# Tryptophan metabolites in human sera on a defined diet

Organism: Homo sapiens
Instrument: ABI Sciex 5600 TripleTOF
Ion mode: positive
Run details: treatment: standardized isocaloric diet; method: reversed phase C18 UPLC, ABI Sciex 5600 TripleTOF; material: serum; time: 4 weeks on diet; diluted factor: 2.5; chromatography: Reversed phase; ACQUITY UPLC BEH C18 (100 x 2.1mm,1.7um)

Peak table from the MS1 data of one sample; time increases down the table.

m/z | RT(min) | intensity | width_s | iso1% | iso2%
369.358 | 2.15 | 1.0e2 | 25 | - | -
199.128 | 2.15 | 9.9e1 | 30 | - | -
392.335 | 2.15 | 8.7e1 | 30 | - | -
202.130 | 2.15 | 8.4e1 | 16 | - | -
129.981 | 2.15 | 7.2e1 | 23 | - | -
165.081 | 2.15 | 6.4e1 | 16 | - | -
56.052 | 2.15 | 4.6e1 | 9 | - | -
102.021 | 2.15 | 4.5e1 | 14 | - | -
234.044 | 2.19 | 7.1e2 | 9 | - | -
206.997 | 2.19 | 8.0e1 | 9 | - | -
111.972 | 2.19 | 5.9e1 | 28 | - | -
118.076 | 2.19 | 5.5e1 | 16 | - | -
79.060 | 2.23 | 2.0e2 | 9 | - | -
91.061 | 2.23 | 2.0e2 | 25 | - | -
216.164 | 2.23 | 1.2e2 | 44 | - | -
211.130 | 2.23 | 6.8e1 | 37 | - | -
186.132 | 2.23 | 5.1e1 | 32 | - | -
107.058 | 2.26 | 6.8e2 | 9 | - | -
188.086 | 2.26 | 4.5e2 | 9 | - | -
119.718 | 2.26 | 4.4e2 | 9 | - | -
93.077 | 2.26 | 1.8e2 | 12 | - | -
175.025 | 2.26 | 1.6e2 | 11 | - | -
281.079 | 2.26 | 1.1e2 | 9 | - | -
171.016 | 2.26 | 9.3e1 | 16 | - | -
185.004 | 2.26 | 8.2e1 | 23 | - | -
270.306 | 2.26 | 5.8e1 | 16 | - | -
117.065 | 2.26 | 5.5e1 | 25 | - | -
109.074 | 2.26 | 3.9e1 | 32 | - | -
202.973 | 2.30 | 1.5e2 | 23 | - | -
105.078 | 2.30 | 8.3e1 | 23 | - | -
355.108 | 2.30 | 7.4e1 | 21 | - | -
183.131 | 2.34 | 1.7e2 | 18 | - | -
239.262 | 2.34 | 1.3e2 | 28 | - | -
141.068 | 2.34 | 1.1e2 | 18 | - | -
200.095 | 2.34 | 1.0e2 | 32 | - | -
201.980 | 2.34 | 1.0e2 | 18 | - | -
246.887 | 2.34 | 1.0e2 | 7 | - | -
215.993 | 2.34 | 9.7e1 | 11 | - | -
253.206 | 2.34 | 8.9e1 | 28 | - | -
194.139 | 2.34 | 8.5e1 | 14 | - | -
169.063 | 2.34 | 8.2e1 | 14 | - | -
249.081 | 2.34 | 7.0e1 | 30 | - | -
373.143 | 2.34 | 6.4e1 | 16 | - | -
247.156 | 2.38 | 5.7e2 | 14 | - | -
237.112 | 2.38 | 2.1e2 | 9 | - | -
101.069 | 2.38 | 1.7e2 | 9 | - | -
86.102 | 2.38 | 1.6e2 | 18 | - | -
322.151 | 2.38 | 1.1e2 | 14 | - | -
84.051 | 2.38 | 1.0e2 | 14 | - | -
113.070 | 2.38 | 8.2e1 | 23 | - | -
137.078 | 2.38 | 8.0e1 | 18 | - | -
293.889 | 2.38 | 7.9e1 | 11 | - | -
83.055 | 2.38 | 7.9e1 | 18 | - | -
354.358 | 2.38 | 6.9e1 | 37 | - | -
130.083 | 2.38 | 6.6e1 | 55 | - | -
156.080 | 2.38 | 4.5e1 | 39 | - | -
115.950 | 2.42 | 6.3e1 | 55 | - | -
55.937 | 2.46 | 2.2e2 | 39 | - | -
159.128 | 2.46 | 5.8e1 | 16 | - | -
258.914 | 2.49 | 1.0e2 | 25 | - | -
96.052 | 2.49 | 9.3e1 | 152 | - | -
221.112 | 2.53 | 8.3e1 | 16 | - | -
155.119 | 2.53 | 4.9e1 | 14 | - | -
137.060 | 2.57 | 7.4e1 | 14 | - | -
185.004 | 2.57 | 6.7e1 | 16 | - | -
262.887 | 2.57 | 5.4e1 | 16 | - | -
141.997 | 2.57 | 3.7e1 | 21 | - | -
144.079 | 2.61 | 7.8e2 | 9 | - | -
98.068 | 2.61 | 3.8e2 | 9 | - | -
166.064 | 2.61 | 3.4e2 | 9 | - | -
70.070 | 2.61 | 1.9e2 | 16 | - | -
215.039 | 2.61 | 1.6e2 | 7 | - | -
167.087 | 2.61 | 1.3e2 | 25 | - | -
172.150 | 2.61 | 8.1e1 | 14 | - | -
226.107 | 2.61 | 7.1e1 | 16 | - | -
104.079 | 2.61 | 6.0e1 | 37 | - | -
85.947 | 2.61 | 5.7e1 | 14 | - | -
82.020 | 2.61 | 5.4e1 | 28 | - | -
174.130 | 2.61 | 5.2e1 | 21 | - | -
111.126 | 2.61 | 4.7e1 | 25 | - | -
211.129 | 2.65 | 3.0e2 | 7 | - | -
185.101 | 2.65 | 2.3e2 | 16 | - | -
220.202 | 2.65 | 7.3e1 | 16 | - | -
169.113 | 2.72 | 6.8e2 | 14 | - | -
175.993 | 2.72 | 1.8e2 | 9 | - | -
64.001 | 2.72 | 1.3e2 | 41 | - | -
171.097 | 2.72 | 8.9e1 | 44 | - | -
103.965 | 2.72 | 6.1e1 | 30 | - | -
87.950 | 2.72 | 5.7e1 | 41 | - | -
140.973 | 2.72 | 4.6e1 | 16 | - | -
133.041 | 2.72 | 4.1e1 | 53 | - | -
173.146 | 2.76 | 6.9e2 | 9 | - | -
89.946 | 2.76 | 6.6e2 | 30 | - | -
231.201 | 2.76 | 6.5e2 | 16 | - | -
195.933 | 2.76 | 6.0e2 | 9 | - | -
465.498 | 2.76 | 5.7e2 | 14 | - | -
136.074 | 2.76 | 4.7e2 | 14 | - | -
145.943 | 2.76 | 4.7e2 | 28 | - | -
205.107 | 2.76 | 4.6e2 | 18 | - | -
391.331 | 2.76 | 4.4e2 | 18 | - | -
141.972 | 2.76 | 4.1e2 | 11 | - | -
143.972 | 2.76 | 4.0e2 | 21 | - | -
186.975 | 2.76 | 3.9e2 | 71 | - | -
208.964 | 2.76 | 3.9e2 | 21 | - | -
358.245 | 2.76 | 3.7e2 | 14 | - | -
128.962 | 2.76 | 3.3e2 | 11 | - | -
140.106 | 2.76 | 3.3e2 | 32 | - | -
99.977 | 2.76 | 3.3e2 | 11 | - | -
234.116 | 2.76 | 3.2e2 | 9 | - | -
234.007 | 2.76 | 2.8e2 | 21 | - | -
202.129 | 2.76 | 2.8e2 | 11 | - | -
288.072 | 2.76 | 2.6e2 | 14 | - | -
144.116 | 2.76 | 2.6e2 | 14 | - | -
355.112 | 2.76 | 2.2e2 | 14 | - | -
220.135 | 2.76 | 2.2e2 | 23 | - | -
275.921 | 2.76 | 2.1e2 | 18 | - | -
236.964 | 2.76 | 2.0e2 | 32 | - | -
142.978 | 2.76 | 1.9e2 | 11 | - | -
129.065 | 2.76 | 1.9e2 | 16 | - | -
141.001 | 2.76 | 1.8e2 | 44 | - | -
178.141 | 2.76 | 1.8e2 | 16 | - | -
117.971 | 2.76 | 1.8e2 | 18 | - | -
114.065 | 2.76 | 1.8e2 | 25 | - | -
139.088 | 2.76 | 1.6e2 | 7 | - | -
201.977 | 2.76 | 1.6e2 | 32 | - | -
163.090 | 2.76 | 1.6e2 | 18 | - | -
126.980 | 2.76 | 1.5e2 | 21 | - | -
340.199 | 2.76 | 1.4e2 | 16 | - | -
101.972 | 2.76 | 1.4e2 | 21 | - | -
373.143 | 2.76 | 1.4e2 | 21 | - | -
133.941 | 2.76 | 1.4e2 | 11 | - | -
271.294 | 2.76 | 1.4e2 | 30 | - | -
132.078 | 2.76 | 1.4e2 | 14 | - | -
90.955 | 2.76 | 1.4e2 | 11 | - | -
118.948 | 2.76 | 1.3e2 | 18 | - | -
116.983 | 2.76 | 1.3e2 | 14 | - | -
129.983 | 2.76 | 1.3e2 | 18 | - | -
125.071 | 2.76 | 1.2e2 | 21 | - | -
151.126 | 2.76 | 1.2e2 | 21 | - | -
163.955 | 2.76 | 1.2e2 | 11 | - | -
143.093 | 2.76 | 1.2e2 | 21 | - | -
147.125 | 2.76 | 1.1e2 | 7 | - | -
223.087 | 2.76 | 1.1e2 | 74 | - | -
123.092 | 2.76 | 1.1e2 | 21 | - | -
198.098 | 2.76 | 1.0e2 | 21 | - | -
235.194 | 2.76 | 9.4e1 | 18 | - | -
210.951 | 2.76 | 8.0e1 | 21 | - | -
95.057 | 2.76 | 7.8e1 | 28 | - | -
108.054 | 2.76 | 7.7e1 | 71 | - | -
135.056 | 2.76 | 7.1e1 | 44 | - | -
97.961 | 2.76 | 6.7e1 | 28 | - | -
84.003 | 2.76 | 6.3e1 | 37 | - | -
148.110 | 2.76 | 6.0e1 | 14 | - | -
107.094 | 2.76 | 5.1e1 | 60 | - | -
179.124 | 2.76 | 4.9e1 | 55 | - | -
341.133 | 2.80 | 2.0e2 | 16 | - | -
203.073 | 2.80 | 1.8e2 | 14 | - | -
383.336 | 2.80 | 1.6e2 | 9 | - | -
369.357 | 2.80 | 1.4e2 | 14 | - | -
107.959 | 2.80 | 1.1e2 | 41 | - | -
113.116 | 2.80 | 8.1e1 | 39 | - | -
369.396 | 2.80 | 6.8e1 | 21 | - | -
327.114 | 2.80 | 6.3e1 | 23 | - | -
108.089 | 2.80 | 5.1e1 | 14 | - | -
127.083 | 2.84 | 4.1e2 | 11 | - | -
371.146 | 2.84 | 3.7e2 | 16 | - | -
372.146 | 2.84 | 3.3e2 | 16 | - | -
149.106 | 2.84 | 3.1e2 | 28 | - | -
279.124 | 2.84 | 2.7e2 | 34 | - | -
161.027 | 2.84 | 2.6e2 | 14 | - | -
94.973 | 2.84 | 2.2e2 | 14 | - | -
218.126 | 2.84 | 1.8e2 | 9 | - | -
181.115 | 2.84 | 1.8e2 | 11 | - | -
113.043 | 2.84 | 1.6e2 | 14 | - | -
229.170 | 2.84 | 1.6e2 | 11 | - | -
202.970 | 2.84 | 1.4e2 | 16 | - | -
209.105 | 2.84 | 1.3e2 | 18 | - | -
99.052 | 2.84 | 1.3e2 | 23 | - | -
190.126 | 2.84 | 1.3e2 | 28 | - | -
135.130 | 2.84 | 1.1e2 | 14 | - | -
215.994 | 2.84 | 1.0e2 | 16 | - | -
97.073 | 2.84 | 1.0e2 | 21 | - | -
216.165 | 2.84 | 9.0e1 | 11 | - | -
141.177 | 2.84 | 8.5e1 | 30 | - | -
273.199 | 2.84 | 8.4e1 | 18 | - | -
172.114 | 2.84 | 8.0e1 | 11 | - | -
104.018 | 2.84 | 7.3e1 | 48 | - | -
135.091 | 2.84 | 7.1e1 | 16 | - | -
173.980 | 2.84 | 6.6e1 | 25 | - | -
181.069 | 2.84 | 5.6e1 | 16 | - | -
100.941 | 2.84 | 5.1e1 | 18 | - | -
257.279 | 2.84 | 4.9e1 | 14 | - | -
100.120 | 2.88 | 1.5e2 | 9 | - | -
268.134 | 2.88 | 5.8e1 | 14 | - | -
146.948 | 2.92 | 5.8e1 | 46 | - | -
162.012 | 2.92 | 4.0e1 | 30 | - | -
160.109 | 3.03 | 7.8e2 | 14 | - | -
227.103 | 3.03 | 7.8e2 | 7 | - | -
221.115 | 3.03 | 6.6e2 | 7 | - | -
91.061 | 3.03 | 5.3e2 | 9 | - | -
